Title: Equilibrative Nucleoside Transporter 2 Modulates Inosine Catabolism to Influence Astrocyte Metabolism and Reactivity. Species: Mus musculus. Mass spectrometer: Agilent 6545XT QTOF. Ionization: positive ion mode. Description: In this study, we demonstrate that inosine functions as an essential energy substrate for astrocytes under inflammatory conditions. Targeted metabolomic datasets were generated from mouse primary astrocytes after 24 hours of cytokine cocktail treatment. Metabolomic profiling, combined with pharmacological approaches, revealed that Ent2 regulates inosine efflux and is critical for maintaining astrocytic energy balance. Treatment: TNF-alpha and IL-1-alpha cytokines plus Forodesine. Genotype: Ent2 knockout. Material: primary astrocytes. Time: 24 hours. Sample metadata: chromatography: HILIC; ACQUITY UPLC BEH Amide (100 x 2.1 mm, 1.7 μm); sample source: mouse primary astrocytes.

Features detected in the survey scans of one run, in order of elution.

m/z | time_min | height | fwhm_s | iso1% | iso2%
119.087 | 6.55 | 3.4e2 | 15 | - | -
98.060 | 6.55 | 3.0e2 | 5 | - | -
218.859 | 6.56 | 2.9e2 | 10 | - | -
111.044 | 6.57 | 4.0e2 | 11 | - | -
85.910 | 6.58 | 9.8e2 | 420 | - | -
223.977 | 6.58 | 8.6e2 | 81 | - | -
155.107 | 6.58 | 3.2e2 | 11 | - | -
58.065 | 6.59 | 1.1e3 | 82 | - | -
359.124 | 6.59 | 3.2e2 | 4 | - | -
100.075 | 6.60 | 8.9e2 | 10 | - | -
240.171 | 6.60 | 5.0e2 | 5 | - | -
200.094 | 6.61 | 5.3e2 | 39 | - | -
122.096 | 6.61 | 3.6e2 | 21 | - | -
183.102 | 6.62 | 3.5e2 | 9 | - | -
123.117 | 6.62 | 3.0e2 | 4 | - | -
153.613 | 6.63 | 3.4e2 | 3 | - | -
437.097 | 6.64 | 3.3e2 | 23 | - | -
153.138 | 6.64 | 2.8e2 | 10 | - | -
112.076 | 6.64 | 2.9e2 | 6 | - | -
429.238 | 6.64 | 2.5e2 | 3 | - | -
147.113 | 6.65 | 1.0e3 | 6 | - | -
90.935 | 6.65 | 3.3e2 | 8 | - | -
129.102 | 6.66 | 7.0e2 | 9 | - | -
83.050 | 6.66 | 2.7e2 | 5 | - | -
81.913 | 6.67 | 6.2e2 | 108 | - | -
198.196 | 6.68 | 4.6e2 | 65 | - | -
111.044 | 6.68 | 3.8e2 | 6 | - | -
189.127 | 6.68 | 3.1e2 | 3 | - | -
121.040 | 6.68 | 2.9e2 | 4 | - | -
107.086 | 6.69 | 4.0e2 | 5 | - | -
196.877 | 6.69 | 3.4e2 | 21 | - | -
113.115 | 6.70 | 3.7e2 | 26 | - | -
123.055 | 6.71 | 2.6e2 | 3 | - | -
434.261 | 6.72 | 7.7e2 | 8 | 63 | -
157.169 | 6.74 | 3.1e2 | 4 | - | -
124.086 | 6.74 | 2.9e2 | 4 | - | -
218.859 | 6.76 | 3.2e2 | 3 | - | -
55.054 | 6.78 | 6.7e2 | 9 | - | -
79.054 | 6.78 | 3.2e2 | 9 | - | -
90.935 | 6.78 | 3.1e2 | 4 | - | -
